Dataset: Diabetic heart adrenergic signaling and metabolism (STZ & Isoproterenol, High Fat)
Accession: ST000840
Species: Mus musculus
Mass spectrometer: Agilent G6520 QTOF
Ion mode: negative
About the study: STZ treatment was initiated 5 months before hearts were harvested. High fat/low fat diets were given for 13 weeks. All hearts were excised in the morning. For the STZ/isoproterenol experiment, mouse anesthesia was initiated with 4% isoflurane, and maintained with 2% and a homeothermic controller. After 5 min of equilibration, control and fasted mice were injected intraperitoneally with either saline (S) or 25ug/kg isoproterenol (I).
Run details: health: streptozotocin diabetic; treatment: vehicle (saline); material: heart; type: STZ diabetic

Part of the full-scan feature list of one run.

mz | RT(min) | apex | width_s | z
738.482 | 10.50 | 8.0e2 | 23 | -
254.026 | 10.51 | 3.3e3 | 7 | -
160.056 | 10.51 | 1.4e3 | 8 | -
245.107 | 10.51 | 1.2e3 | 8 | -
834.491 | 10.51 | 1.2e3 | 19 | -
96.918 | 10.51 | 9.6e2 | 28 | -
701.174 | 10.51 | 9.3e2 | 8 | -
872.553 | 10.51 | 8.5e2 | 8 | 1
195.037 | 10.53 | 2.6e3 | 12 | -
151.020 | 10.53 | 1.3e3 | 6 | -
469.089 | 10.53 | 1.2e3 | 9 | -
253.039 | 10.53 | 1.2e3 | 5 | -
217.111 | 10.53 | 1.1e3 | 11 | -
225.081 | 10.53 | 9.5e2 | 9 | -
284.149 | 10.53 | 9.1e2 | 10 | -
269.969 | 10.55 | 1.2e3 | 8 | -
225.077 | 10.55 | 9.2e2 | 9 | -
270.967 | 10.56 | 4.6e3 | 9 | -
982.546 | 10.56 | 2.6e3 | 5 | -
248.829 | 10.56 | 1.2e3 | 7 | -
288.979 | 10.56 | 8.2e2 | 13 | -
258.839 | 10.58 | 2.9e3 | 21 | -
282.244 | 10.58 | 1.2e3 | 16 | -
309.075 | 10.58 | 9.4e2 | 6 | -
256.843 | 10.60 | 3.1e3 | 25 | -
364.801 | 10.60 | 9.8e2 | 22 | -
503.161 | 10.60 | 9.0e2 | 9 | -
243.059 | 10.60 | 8.5e2 | 6 | -
198.885 | 10.61 | 3.1e3 | 32 | -
306.844 | 10.61 | 1.5e3 | 25 | -
232.993 | 10.61 | 1.2e3 | 8 | -
182.916 | 10.61 | 1.1e3 | 48 | -
181.001 | 10.61 | 8.9e2 | 22 | -
304.847 | 10.63 | 2.4e3 | 25 | -
238.877 | 10.63 | 2.4e3 | 34 | -
240.874 | 10.63 | 2.2e3 | 30 | -
294.894 | 10.63 | 2.1e3 | 24 | -
200.883 | 10.63 | 1.7e3 | 9 | -
167.036 | 10.63 | 1.3e3 | 11 | -
968.524 | 10.63 | 1.3e3 | 45 | -
412.803 | 10.63 | 1.2e3 | 6 | -
405.139 | 10.63 | 1.1e3 | 8 | -
260.837 | 10.63 | 9.2e2 | 30 | -
334.889 | 10.63 | 8.8e2 | 10 | -
458.816 | 10.63 | 8.5e2 | 7 | -
298.978 | 10.63 | 8.1e2 | 18 | -
246.890 | 10.65 | 4.6e3 | 35 | -
216.965 | 10.65 | 2.9e3 | 18 | -
228.924 | 10.65 | 2.8e3 | 30 | -
180.920 | 10.65 | 2.6e3 | 47 | -
248.887 | 10.65 | 1.8e3 | 19 | -
344.840 | 10.65 | 1.5e3 | 26 | -
410.809 | 10.65 | 1.4e3 | 13 | -
400.857 | 10.65 | 1.2e3 | 11 | -
164.971 | 10.65 | 9.0e2 | 10 | -
286.882 | 10.66 | 2.4e3 | 29 | -
352.851 | 10.66 | 2.0e3 | 24 | -
180.998 | 10.66 | 8.7e2 | 25 | -
169.000 | 10.68 | 8.6e2 | 16 | -
87.005 | 10.70 | 4.6e3 | 14 | -
190.987 | 10.70 | 1.9e3 | 17 | -
256.951 | 10.70 | 9.7e2 | 8 | -
72.990 | 10.70 | 9.6e2 | 13 | -
150.995 | 10.71 | 3.1e3 | 14 | -
214.040 | 10.71 | 2.9e3 | 25 | -
362.804 | 10.71 | 1.2e3 | 10 | -
346.836 | 10.71 | 1.1e3 | 24 | -
236.014 | 10.71 | 1.0e3 | 13 | -
256.955 | 10.71 | 9.1e2 | 18 | -
244.993 | 10.73 | 1.9e3 | 12 | -
143.047 | 10.73 | 1.8e3 | 15 | -
166.946 | 10.73 | 1.1e3 | 15 | -
144.963 | 10.73 | 1.0e3 | 16 | -
274.919 | 10.73 | 8.3e2 | 9 | -
172.015 | 10.74 | 1.4e3 | 18 | -
313.041 | 10.74 | 1.4e3 | 9 | -
190.044 | 10.74 | 1.3e3 | 11 | -
306.993 | 10.74 | 1.1e3 | 10 | -
396.065 | 10.74 | 8.0e2 | 6 | -
168.958 | 10.76 | 2.5e3 | 15 | -
130.046 | 10.76 | 2.0e3 | 11 | -
214.947 | 10.76 | 1.1e3 | 16 | -
280.970 | 10.76 | 1.0e3 | 14 | -
1112.958 | 10.76 | 8.3e2 | 161 | -
208.952 | 10.78 | 1.9e3 | 14 | -
997.537 | 10.78 | 1.3e3 | 13 | 1
167.010 | 10.79 | 2.2e3 | 5 | -
200.882 | 10.79 | 2.0e3 | 32 | -
215.045 | 10.79 | 1.5e3 | 7 | -
197.802 | 10.81 | 9.3e2 | 12 | -
384.107 | 10.81 | 9.2e2 | 20 | -
103.036 | 10.83 | 4.8e3 | 8 | 1
405.084 | 10.83 | 8.8e2 | 8 | -
296.833 | 10.83 | 8.4e2 | 8 | -
181.043 | 10.84 | 4.1e3 | 10 | 1
202.052 | 10.84 | 3.1e3 | 5 | -
248.884 | 10.84 | 1.3e3 | 10 | -
362.808 | 10.84 | 8.7e2 | 14 | -
383.103 | 10.86 | 4.3e3 | 17 | -
279.059 | 10.86 | 3.2e3 | 7 | -
286.053 | 10.86 | 2.7e3 | 6 | -
217.042 | 10.86 | 1.7e3 | 10 | -
135.038 | 10.86 | 9.4e2 | 15 | -
134.042 | 10.86 | 9.3e2 | 18 | -
278.061 | 10.86 | 9.1e2 | 5 | -
503.155 | 10.86 | 8.1e2 | 23 | -
137.030 | 10.88 | 1.8e3 | 10 | -
302.047 | 10.88 | 1.7e3 | 8 | -
983.543 | 10.88 | 1.6e3 | 6 | -
790.515 | 10.88 | 9.0e2 | 24 | -
832.539 | 10.88 | 8.5e2 | 43 | -
136.886 | 10.88 | 8.4e2 | 10 | -
99.004 | 10.89 | 1.5e3 | 8 | -
288.881 | 10.89 | 8.8e2 | 14 | -
156.950 | 10.89 | 8.7e2 | 18 | -
164.972 | 10.91 | 1.3e3 | 43 | -
258.072 | 10.93 | 1.5e3 | 12 | -
162.954 | 10.93 | 1.5e3 | 25 | -
410.808 | 10.93 | 1.0e3 | 12 | -
227.194 | 10.93 | 8.0e2 | 24 | -
116.030 | 10.94 | 1.4e3 | 15 | -
160.055 | 10.96 | 2.8e3 | 8 | -
405.142 | 10.96 | 1.1e3 | 23 | -
204.962 | 10.96 | 1.1e3 | 21 | -
878.566 | 10.96 | 1.0e3 | 10 | -
126.006 | 10.96 | 9.1e2 | 11 | -
74.022 | 10.98 | 8.5e2 | 9 | -
516.143 | 10.98 | 8.1e2 | 14 | -
144.025 | 10.99 | 2.0e3 | 11 | -
176.977 | 10.99 | 2.0e3 | 29 | -
558.348 | 10.99 | 1.8e3 | 13 | 1
277.059 | 10.99 | 1.5e3 | 7 | -
632.236 | 10.99 | 1.1e3 | 13 | 1
216.080 | 11.01 | 3.1e3 | 14 | -
315.116 | 11.01 | 2.8e3 | 10 | -
400.042 | 11.01 | 2.0e3 | 13 | -
451.166 | 11.01 | 2.0e3 | 13 | -
172.073 | 11.01 | 1.5e3 | 11 | -
225.085 | 11.03 | 3.3e3 | 9 | -
315.113 | 11.03 | 2.6e3 | 13 | -
336.004 | 11.03 | 1.7e3 | 6 | -
320.016 | 11.03 | 1.6e3 | 11 | -
547.166 | 11.03 | 1.1e3 | 9 | -
303.062 | 11.03 | 9.9e2 | 9 | -
346.102 | 11.03 | 9.3e2 | 8 | -
1051.669 | 11.03 | 8.7e2 | 9 | 1
298.033 | 11.04 | 4.7e3 | 11 | -
304.056 | 11.04 | 2.9e3 | 12 | 1
459.183 | 11.04 | 2.8e3 | 7 | -
334.011 | 11.04 | 2.7e3 | 9 | -
262.059 | 11.04 | 2.6e3 | 11 | -
679.255 | 11.04 | 1.9e3 | 9 | 1
300.029 | 11.04 | 1.8e3 | 11 | -
138.012 | 11.04 | 1.6e3 | 9 | -
355.992 | 11.04 | 1.3e3 | 10 | -
750.521 | 11.04 | 9.2e2 | 86 | -
200.056 | 11.04 | 8.5e2 | 10 | -
1112.617 | 11.04 | 8.4e2 | 15 | 1
336.008 | 11.06 | 1.7e3 | 10 | -
609.126 | 11.06 | 1.3e3 | 9 | 1
357.989 | 11.06 | 9.9e2 | 13 | -
239.107 | 11.08 | 3.5e3 | 18 | -
536.194 | 11.08 | 1.5e3 | 11 | -
470.146 | 11.09 | 2.1e3 | 9 | -
331.084 | 11.11 | 1.6e3 | 10 | -
301.019 | 11.11 | 8.0e2 | 8 | -
327.222 | 11.13 | 1.2e3 | 73 | -
180.998 | 11.13 | 1.1e3 | 12 | -
198.953 | 11.13 | 9.8e2 | 31 | -
701.175 | 11.13 | 9.3e2 | 14 | -
297.063 | 11.13 | 8.7e2 | 24 | -
413.074 | 11.14 | 1.4e3 | 9 | -
367.061 | 11.14 | 1.3e3 | 8 | -
265.035 | 11.14 | 9.9e2 | 9 | -
284.257 | 11.14 | 8.3e2 | 38 | -
217.110 | 11.16 | 4.0e3 | 11 | -
116.962 | 11.18 | 2.7e3 | 111 | -
185.987 | 11.21 | 3.7e3 | 10 | -
207.968 | 11.21 | 2.3e3 | 9 | -
405.145 | 11.21 | 1.4e3 | 47 | -
864.549 | 11.23 | 1.4e3 | 105 | -
421.214 | 11.23 | 1.3e3 | 59 | 1
190.003 | 11.23 | 1.2e3 | 10 | -
255.974 | 11.23 | 8.8e2 | 10 | -
313.932 | 11.23 | 8.5e2 | 12 | -
187.984 | 11.24 | 1.3e3 | 10 | -
789.517 | 11.26 | 1.4e3 | 9 | -
111.014 | 11.28 | 2.0e3 | 9 | -
895.571 | 11.29 | 2.8e3 | 146 | -
152.989 | 11.29 | 1.1e3 | 9 | -
863.534 | 11.29 | 9.6e2 | 16 | -
451.077 | 11.31 | 2.0e3 | 33 | -
468.093 | 11.31 | 9.8e2 | 11 | -
248.888 | 11.31 | 8.7e2 | 15 | -
145.055 | 11.36 | 2.5e3 | 42 | -
469.088 | 11.38 | 3.5e3 | 29 | -
238.876 | 11.38 | 1.1e3 | 18 | -
819.553 | 11.38 | 8.2e2 | 31 | -
468.090 | 11.39 | 8.8e2 | 20 | -
699.454 | 11.41 | 1.1e3 | 32 | 1
149.039 | 11.41 | 1.0e3 | 10 | -
307.092 | 11.42 | 3.3e3 | 9 | 1
896.569 | 11.42 | 1.1e3 | 95 | -
307.088 | 11.44 | 2.9e3 | 12 | -
173.026 | 11.44 | 1.2e3 | 4 | -
790.513 | 11.46 | 8.9e2 | 6 | -
131.077 | 11.49 | 4.6e3 | 28 | 1
146.041 | 11.51 | 3.3e3 | 10 | -
862.530 | 11.52 | 2.2e3 | 91 | -
282.243 | 11.52 | 1.6e3 | 151 | -
233.046 | 11.54 | 1.1e3 | 20 | -
174.098 | 11.56 | 1.8e3 | 24 | -
154.940 | 11.56 | 1.5e3 | 52 | -
74.022 | 11.56 | 9.3e2 | 9 | -
231.056 | 11.57 | 2.0e3 | 24 | -
195.079 | 11.57 | 1.9e3 | 27 | -
178.052 | 11.59 | 1.1e3 | 25 | -
199.798 | 11.59 | 8.1e2 | 25 | -
253.036 | 11.61 | 1.1e3 | 20 | -
282.245 | 11.62 | 1.0e3 | 8 | -
203.057 | 11.64 | 1.0e3 | 9 | -
252.060 | 11.64 | 1.0e3 | 16 | -
147.060 | 11.66 | 2.5e3 | 11 | -
197.800 | 11.66 | 1.3e3 | 66 | -
230.002 | 11.66 | 1.2e3 | 9 | -
828.968 | 11.66 | 8.1e2 | 58 | -
861.526 | 11.67 | 3.5e3 | 114 | -
856.493 | 11.67 | 1.2e3 | 80 | -
519.095 | 11.67 | 1.1e3 | 39 | 1
187.066 | 11.71 | 3.6e3 | 11 | -
818.548 | 11.72 | 1.3e3 | 79 | -
136.886 | 11.72 | 9.6e2 | 60 | -
832.533 | 11.72 | 8.5e2 | 8 | -
303.222 | 11.74 | 8.3e2 | 65 | -
230.142 | 11.76 | 1.4e3 | 28 | -
189.081 | 11.76 | 1.1e3 | 22 | -
262.864 | 11.76 | 1.0e3 | 16 | -
195.803 | 11.76 | 1.0e3 | 66 | -
204.080 | 11.77 | 2.0e3 | 22 | -
790.523 | 11.77 | 8.4e2 | 34 | -
788.502 | 11.81 | 3.1e3 | 183 | -
327.224 | 11.81 | 1.1e3 | 6 | -
80.022 | 11.82 | 8.3e2 | 19 | -
325.029 | 11.84 | 1.5e3 | 13 | -
208.977 | 11.86 | 2.9e3 | 11 | -
230.960 | 11.86 | 1.4e3 | 11 | -
341.006 | 11.86 | 9.3e2 | 9 | -
228.965 | 11.87 | 1.2e3 | 10 | -
212.993 | 11.87 | 8.9e2 | 14 | -
188.973 | 11.89 | 2.7e3 | 14 | -
283.046 | 11.89 | 9.5e2 | 8 | -
150.012 | 11.89 | 9.4e2 | 14 | -
763.491 | 11.92 | 3.6e3 | 173 | 1
248.965 | 12.01 | 1.2e3 | 108 | -
327.222 | 12.01 | 1.2e3 | 50 | -
214.862 | 12.02 | 1.1e3 | 22 | -
247.036 | 12.02 | 1.1e3 | 6 | -
156.985 | 12.05 | 1.2e3 | 8 | -
253.206 | 12.05 | 8.7e2 | 7 | -
789.510 | 12.07 | 1.7e3 | 86 | -
280.227 | 12.15 | 2.4e3 | 325 | -
280.833 | 12.15 | 9.0e2 | 12 | -
230.835 | 12.15 | 8.0e2 | 9 | -
252.058 | 12.17 | 2.0e3 | 41 | -
179.049 | 12.17 | 1.2e3 | 14 | -
156.998 | 12.22 | 3.3e3 | 5 | -
172.964 | 12.24 | 3.0e3 | 8 | -
278.047 | 12.24 | 1.8e3 | 8 | -
233.040 | 12.24 | 1.4e3 | 11 | -
238.997 | 12.24 | 1.0e3 | 11 | -
208.956 | 12.24 | 9.4e2 | 11 | -
307.058 | 12.24 | 9.3e2 | 7 | -
381.074 | 12.25 | 3.1e3 | 9 | 1
278.050 | 12.25 | 1.8e3 | 7 | -
222.878 | 12.25 | 1.1e3 | 19 | -
238.992 | 12.25 | 9.7e2 | 9 | -
325.022 | 12.25 | 8.0e2 | 13 | -
241.051 | 12.27 | 3.1e3 | 11 | -
75.006 | 12.27 | 8.7e2 | 9 | -
252.056 | 12.29 | 2.1e3 | 7 | -
294.811 | 12.29 | 1.6e3 | 16 | -
334.802 | 12.29 | 8.5e2 | 14 | -
225.081 | 12.30 | 2.5e3 | 7 | -
155.041 | 12.34 | 8.8e2 | 7 | -
214.862 | 12.35 | 1.4e3 | 33 | -
156.989 | 12.37 | 3.1e3 | 5 | -
264.032 | 12.37 | 1.1e3 | 8 | -
165.034 | 12.39 | 1.3e3 | 11 | -
225.090 | 12.39 | 1.2e3 | 34 | -
635.193 | 12.39 | 1.1e3 | 89 | -
188.899 | 12.39 | 1.1e3 | 11 | -
378.094 | 12.40 | 1.6e3 | 11 | -
286.799 | 12.42 | 8.8e2 | 17 | -
246.038 | 12.44 | 1.5e3 | 10 | -
171.000 | 12.44 | 1.0e3 | 8 | -
196.913 | 12.44 | 9.1e2 | 8 | -
188.928 | 12.45 | 8.5e2 | 8 | -
405.145 | 12.49 | 1.2e3 | 64 | -
442.123 | 12.49 | 1.1e3 | 33 | -
288.795 | 12.50 | 1.0e3 | 84 | -
290.074 | 12.52 | 1.1e3 | 8 | -
789.510 | 12.54 | 1.4e3 | 24 | -
188.895 | 12.54 | 1.2e3 | 9 | -
203.967 | 12.55 | 1.8e3 | 9 | -
187.993 | 12.55 | 1.6e3 | 11 | -
841.942 | 12.55 | 1.1e3 | 17 | -
426.702 | 12.55 | 8.2e2 | 4 | -
359.982 | 12.57 | 4.2e3 | 10 | -
308.033 | 12.57 | 2.1e3 | 7 | -
344.009 | 12.57 | 1.9e3 | 9 | -
363.064 | 12.57 | 1.4e3 | 22 | -
196.917 | 12.57 | 8.7e2 | 7 | -
435.899 | 12.57 | 8.0e2 | 6 | -
324.006 | 12.59 | 3.4e3 | 9 | -
361.980 | 12.59 | 2.1e3 | 9 | -
215.026 | 12.59 | 1.0e3 | 42 | -
325.014 | 12.59 | 1.0e3 | 10 | -
230.906 | 12.59 | 8.5e2 | 17 | -
233.977 | 12.60 | 2.1e3 | 10 | -
384.026 | 12.60 | 1.8e3 | 9 | -
417.935 | 12.60 | 1.0e3 | 8 | -
219.022 | 12.60 | 1.0e3 | 32 | -
345.083 | 12.60 | 9.9e2 | 26 | -
503.259 | 12.60 | 9.3e2 | 14 | -
529.276 | 12.60 | 8.7e2 | 38 | -
249.027 | 12.60 | 8.2e2 | 5 | -
154.910 | 12.62 | 3.7e3 | 22 | -
180.946 | 12.62 | 1.1e3 | 78 | -
181.022 | 12.64 | 4.3e3 | 41 | -
790.519 | 12.64 | 8.5e2 | 24 | -
307.056 | 12.65 | 1.3e3 | 11 | -
470.243 | 12.65 | 1.0e3 | 96 | -
173.098 | 12.65 | 9.6e2 | 9 | -
112.892 | 12.65 | 9.6e2 | 34 | -
515.266 | 12.65 | 8.5e2 | 59 | -
764.494 | 12.67 | 1.1e3 | 62 | -
286.799 | 12.67 | 9.6e2 | 15 | -
742.520 | 12.67 | 8.6e2 | 129 | 1
486.233 | 12.69 | 8.2e2 | 28 | -
256.228 | 12.70 | 1.7e3 | 100 | -
114.921 | 12.72 | 1.6e3 | 90 | -
287.046 | 12.72 | 1.5e3 | 11 | -
304.768 | 12.72 | 1.1e3 | 90 | -
864.551 | 12.72 | 1.0e3 | 10 | -
165.035 | 12.73 | 2.4e3 | 11 | -
350.776 | 12.73 | 1.6e3 | 87 | -
196.914 | 12.73 | 1.1e3 | 21 | -
94.977 | 12.73 | 9.2e2 | 53 | -
131.078 | 12.73 | 8.9e2 | 26 | -
416.749 | 12.75 | 1.1e3 | 75 | -
110.895 | 12.77 | 3.2e3 | 111 | -
310.788 | 12.77 | 2.2e3 | 32 | -
342.815 | 12.77 | 1.6e3 | 91 | -
441.121 | 12.78 | 3.5e3 | 114 | -
296.810 | 12.78 | 1.8e3 | 88 | -
789.516 | 12.78 | 1.6e3 | 83 | -
111.015 | 12.78 | 1.4e3 | 12 | -
214.865 | 12.78 | 1.1e3 | 21 | -
828.972 | 12.78 | 9.9e2 | 55 | -
874.470 | 12.78 | 8.5e2 | 77 | -
352.773 | 12.80 | 1.7e3 | 88 | -
188.898 | 12.80 | 1.6e3 | 55 | -
230.903 | 12.80 | 1.2e3 | 46 | -
864.536 | 12.80 | 1.0e3 | 29 | -
489.263 | 12.80 | 8.3e2 | 34 | -
108.897 | 12.82 | 4.4e3 | 110 | -
204.906 | 12.82 | 3.5e3 | 131 | -
278.839 | 12.82 | 2.0e3 | 118 | -
862.520 | 12.82 | 1.4e3 | 47 | -
334.808 | 12.83 | 8.6e2 | 5 | -
444.124 | 12.83 | 8.1e2 | 9 | -
405.149 | 12.85 | 1.1e3 | 30 | -
173.100 | 12.85 | 1.0e3 | 16 | -
434.723 | 12.85 | 9.0e2 | 47 | -
308.090 | 12.87 | 4.5e3 | 12 | 1
294.812 | 12.87 | 3.7e3 | 96 | -
637.196 | 12.87 | 9.3e2 | 19 | 1
789.506 | 12.88 | 1.4e3 | 15 | 1
370.743 | 12.88 | 1.2e3 | 72 | -
358.789 | 12.90 | 2.3e3 | 60 | -
114.975 | 12.90 | 1.6e3 | 88 | -
249.021 | 12.90 | 8.9e2 | 20 | -
384.717 | 12.90 | 8.3e2 | 21 | -
424.711 | 12.90 | 8.1e2 | 22 | -
276.845 | 12.92 | 2.8e3 | 86 | -
212.868 | 12.92 | 1.5e3 | 56 | -
256.230 | 12.92 | 1.3e3 | 18 | -
192.950 | 12.92 | 1.3e3 | 38 | -
270.840 | 12.92 | 1.2e3 | 19 | -
828.968 | 12.92 | 8.7e2 | 6 | -
156.985 | 12.95 | 3.3e3 | 75 | -
443.119 | 12.95 | 1.9e3 | 98 | -
503.262 | 12.95 | 1.0e3 | 40 | -
873.471 | 12.95 | 1.0e3 | 95 | -
432.723 | 12.97 | 1.3e3 | 82 | -
214.864 | 12.97 | 9.5e2 | 27 | -
386.715 | 12.97 | 8.5e2 | 30 | -
135.027 | 12.98 | 8.7e2 | 22 | -
310.786 | 13.00 | 2.6e3 | 31 | -
292.818 | 13.00 | 2.1e3 | 66 | -
